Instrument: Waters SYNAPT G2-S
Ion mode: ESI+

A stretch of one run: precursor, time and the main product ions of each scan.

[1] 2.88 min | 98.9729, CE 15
Peak m/z	I(rel) [%]
68.415	100.00
91.867	30.00

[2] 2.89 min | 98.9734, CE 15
Peak m/z	I(rel) [%]
71.158	100.00
68.446	99.56

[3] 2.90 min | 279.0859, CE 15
Peak m/z	I(rel) [%]
279.088	100.00
201.040	92.77
202.045	38.28
133.020	14.99
258.826	11.99
157.961	11.07
173.049	11.07
183.029	8.30
174.047	8.07
129.062	5.76
184.009	5.53
203.045	5.07
115.944	4.84
184.026	4.82
135.046	4.38
147.032	4.15
171.032	4.15

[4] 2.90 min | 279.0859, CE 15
Peak m/z	I(rel) [%]
201.041	100.00
279.086	62.84
171.026	8.00
142.090	5.99
171.032	5.58
202.050	5.35
157.108	5.13
185.036	4.28
223.052	4.28
173.044	4.06

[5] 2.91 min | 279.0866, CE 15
Peak m/z	I(rel) [%]
201.042	100.00
279.086	62.74
154.073	33.89
173.046	33.06
100.072	15.98
171.030	14.05
56.012	13.22
231.924	10.74
202.046	9.92
249.230	9.64
98.011	9.37
104.057	8.54
200.970	7.71
144.089	6.06
124.116	5.46
152.061	5.23
219.051	5.23
115.048	4.13

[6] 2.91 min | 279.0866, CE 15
Peak m/z	I(rel) [%]
201.040	100.00
171.033	15.92
279.087	15.73
96.941	12.48
202.040	8.69
226.757	8.32
183.030	7.60
196.246	7.24
192.898	6.87
155.079	6.15
153.063	4.89

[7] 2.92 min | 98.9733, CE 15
Peak m/z	I(rel) [%]
77.384	100.00
77.336	54.05

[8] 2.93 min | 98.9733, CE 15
Peak m/z	I(rel) [%]
60.727	100.00

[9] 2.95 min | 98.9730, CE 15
Peak m/z	I(rel) [%]
71.691	100.00

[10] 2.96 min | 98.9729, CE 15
Peak m/z	I(rel) [%]
93.220	100.00
51.759	55.57
57.176	53.32
50.256	23.33
57.461	20.00
58.461	16.66

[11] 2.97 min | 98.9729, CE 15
Peak m/z	I(rel) [%]
74.993	100.00
63.158	51.03
64.014	46.39
50.742	32.64

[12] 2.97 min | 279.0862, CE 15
Peak m/z	I(rel) [%]
279.087	100.00
201.041	59.86
201.047	12.33
160.802	9.24
173.181	8.49
171.030	8.30
77.037	8.11
153.911	8.11
261.799	7.92
127.051	7.71
129.068	7.35
200.028	6.98
202.046	6.96
128.060	6.79
149.975	6.60
173.044	6.41
220.180	6.22
202.041	5.67
95.004	4.34
263.067	3.96
172.030	3.77
244.916	3.58

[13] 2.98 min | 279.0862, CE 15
Peak m/z	I(rel) [%]
201.042	100.00
279.086	62.55
202.045	46.56
172.034	21.67
129.067	15.25
248.246	11.24
139.050	10.97
173.047	9.90
241.986	9.63
201.913	8.83
115.051	8.56
206.265	8.56
127.055	7.49
133.019	7.49
154.074	5.62
140.056	5.35
170.918	5.35
56.962	4.55

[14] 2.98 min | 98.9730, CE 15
Peak m/z	I(rel) [%]
62.180	100.00
84.303	55.57
89.549	55.57
94.266	55.57

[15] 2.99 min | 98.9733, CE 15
Peak m/z	I(rel) [%]
56.907	100.00
70.462	97.95
55.172	83.59
77.762	57.13

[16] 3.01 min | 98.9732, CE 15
Peak m/z	I(rel) [%]
71.775	100.00
70.422	60.50
50.882	57.42

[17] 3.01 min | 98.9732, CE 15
Peak m/z	I(rel) [%]
87.698	100.00
91.473	37.70

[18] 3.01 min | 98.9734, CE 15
Peak m/z	I(rel) [%]
85.734	100.00
50.966	44.60
63.518	44.60
76.333	27.69
91.077	27.69
67.769	21.52

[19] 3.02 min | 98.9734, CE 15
Peak m/z	I(rel) [%]
95.466	100.00

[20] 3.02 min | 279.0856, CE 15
Peak m/z	I(rel) [%]
201.041	100.00
279.083	30.79
122.999	12.21
156.883	7.90
156.962	5.15
102.126	4.55
182.905	4.55

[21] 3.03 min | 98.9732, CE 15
Peak m/z	I(rel) [%]
78.499	100.00
87.304	93.31
88.936	77.73
87.092	64.11
77.183	59.28
62.158	57.76

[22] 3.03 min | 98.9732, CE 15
Peak m/z	I(rel) [%]
80.908	100.00
80.924	53.56

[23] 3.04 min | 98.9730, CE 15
Peak m/z	I(rel) [%]
63.567	100.00
91.056	94.43

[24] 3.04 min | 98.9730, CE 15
Peak m/z	I(rel) [%]
56.491	100.00

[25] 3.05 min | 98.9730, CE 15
Peak m/z	I(rel) [%]
50.960	100.00
57.541	85.01
69.940	77.49
78.165	57.52

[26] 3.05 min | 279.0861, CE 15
Peak m/z	I(rel) [%]
201.042	100.00
279.084	72.80
171.030	23.93
183.034	17.26
221.270	14.95
106.063	13.57
141.070	13.57
169.004	10.82
128.060	10.20
153.063	9.89
154.070	9.66
169.925	9.44
203.051	9.44
277.200	8.97
202.047	8.34
277.140	8.28
219.048	7.36
185.036	6.67
185.168	5.98
202.040	5.50
122.995	4.60
128.055	4.53

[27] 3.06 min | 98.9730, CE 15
Peak m/z	I(rel) [%]
75.242	100.00
53.643	32.40
86.046	19.98

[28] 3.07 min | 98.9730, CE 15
Peak m/z	I(rel) [%]
75.655	100.00

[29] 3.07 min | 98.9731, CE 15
Peak m/z	I(rel) [%]
51.066	100.00
50.621	43.43
80.892	29.30

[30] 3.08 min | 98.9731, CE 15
Peak m/z	I(rel) [%]
94.167	100.00

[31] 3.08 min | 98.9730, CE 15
Peak m/z	I(rel) [%]
81.234	100.00
69.684	52.54
64.640	33.11

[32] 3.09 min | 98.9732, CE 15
Peak m/z	I(rel) [%]
72.953	100.00
70.138	41.38
54.459	31.03

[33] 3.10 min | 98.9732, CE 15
Peak m/z	I(rel) [%]
82.268	100.00
95.737	29.37

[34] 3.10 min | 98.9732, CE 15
Peak m/z	I(rel) [%]
59.894	100.00
65.599	93.51

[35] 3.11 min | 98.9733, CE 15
Peak m/z	I(rel) [%]
87.049	100.00
64.912	38.57
82.036	30.62
81.993	28.56

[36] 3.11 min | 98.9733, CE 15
Peak m/z	I(rel) [%]
87.459	100.00

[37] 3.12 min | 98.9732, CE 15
Peak m/z	I(rel) [%]
96.903	100.00
91.954	55.57
55.682	49.19

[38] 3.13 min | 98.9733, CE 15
Peak m/z	I(rel) [%]
50.945	100.00
95.081	84.62
86.070	64.11
53.025	55.13

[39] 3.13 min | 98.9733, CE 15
Peak m/z	I(rel) [%]
68.052	100.00
53.223	37.26
50.188	32.10

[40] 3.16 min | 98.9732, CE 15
Peak m/z	I(rel) [%]
58.101	100.00
95.459	59.38
87.655	43.75

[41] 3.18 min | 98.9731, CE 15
Peak m/z	I(rel) [%]
72.335	100.00
75.160	28.86

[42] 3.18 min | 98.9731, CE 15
Peak m/z	I(rel) [%]
71.607	100.00
79.872	57.42
80.484	25.93

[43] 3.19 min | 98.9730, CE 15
Peak m/z	I(rel) [%]
98.159	100.00

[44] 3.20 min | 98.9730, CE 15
Peak m/z	I(rel) [%]
66.683	100.00
60.962	67.72
79.588	67.72
66.384	67.68

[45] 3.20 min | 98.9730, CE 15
Peak m/z	I(rel) [%]
67.005	100.00
95.426	68.02

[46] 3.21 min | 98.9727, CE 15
Peak m/z	I(rel) [%]
50.535	100.00
53.392	76.90
95.902	51.27

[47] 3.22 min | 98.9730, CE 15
Peak m/z	I(rel) [%]
58.387	100.00
88.270	55.57

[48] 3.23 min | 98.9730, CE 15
Peak m/z	I(rel) [%]
69.474	100.00
76.602	66.21
54.538	34.64

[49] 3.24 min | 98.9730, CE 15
Peak m/z	I(rel) [%]
72.656	100.00
51.980	62.74
77.789	49.02
51.452	43.14
85.774	33.33
67.920	29.42

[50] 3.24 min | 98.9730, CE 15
Peak m/z	I(rel) [%]
69.861	100.00

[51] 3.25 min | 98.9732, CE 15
Peak m/z	I(rel) [%]
96.721	100.00
89.770	65.19

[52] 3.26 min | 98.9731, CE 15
Peak m/z	I(rel) [%]
82.161	100.00
51.688	36.50
64.198	30.15
62.254	23.80

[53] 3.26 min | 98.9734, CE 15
Peak m/z	I(rel) [%]
85.444	100.00
87.450	63.82
84.114	44.29
81.701	38.31
78.172	34.03

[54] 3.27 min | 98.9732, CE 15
Peak m/z	I(rel) [%]
54.048	100.00
73.510	92.87
63.948	28.56

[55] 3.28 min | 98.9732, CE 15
Peak m/z	I(rel) [%]
73.673	100.00
50.608	96.78

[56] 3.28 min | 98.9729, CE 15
Peak m/z	I(rel) [%]
72.790	100.00
77.366	59.33
81.653	43.95
60.764	39.55

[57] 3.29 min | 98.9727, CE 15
Peak m/z	I(rel) [%]
69.381	100.00
89.429	47.61
68.414	42.85
57.942	30.15
85.211	30.15
71.348	23.80
89.550	22.22

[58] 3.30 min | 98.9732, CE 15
Peak m/z	I(rel) [%]
96.781	100.00
88.498	64.36
94.248	43.68
57.282	40.09
51.638	36.79
71.659	25.29
94.824	18.40

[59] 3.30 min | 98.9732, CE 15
Peak m/z	I(rel) [%]
59.485	100.00

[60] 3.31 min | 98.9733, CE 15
Peak m/z	I(rel) [%]
59.826	100.00
70.352	30.37
80.050	21.51

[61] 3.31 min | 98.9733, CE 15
Peak m/z	I(rel) [%]
72.023	100.00
96.784	73.19

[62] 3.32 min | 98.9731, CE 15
Peak m/z	I(rel) [%]
76.468	100.00
92.472	94.29
95.163	68.99
64.575	61.91
52.716	47.88
60.087	41.77

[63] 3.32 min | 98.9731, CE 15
Peak m/z	I(rel) [%]
59.380	100.00
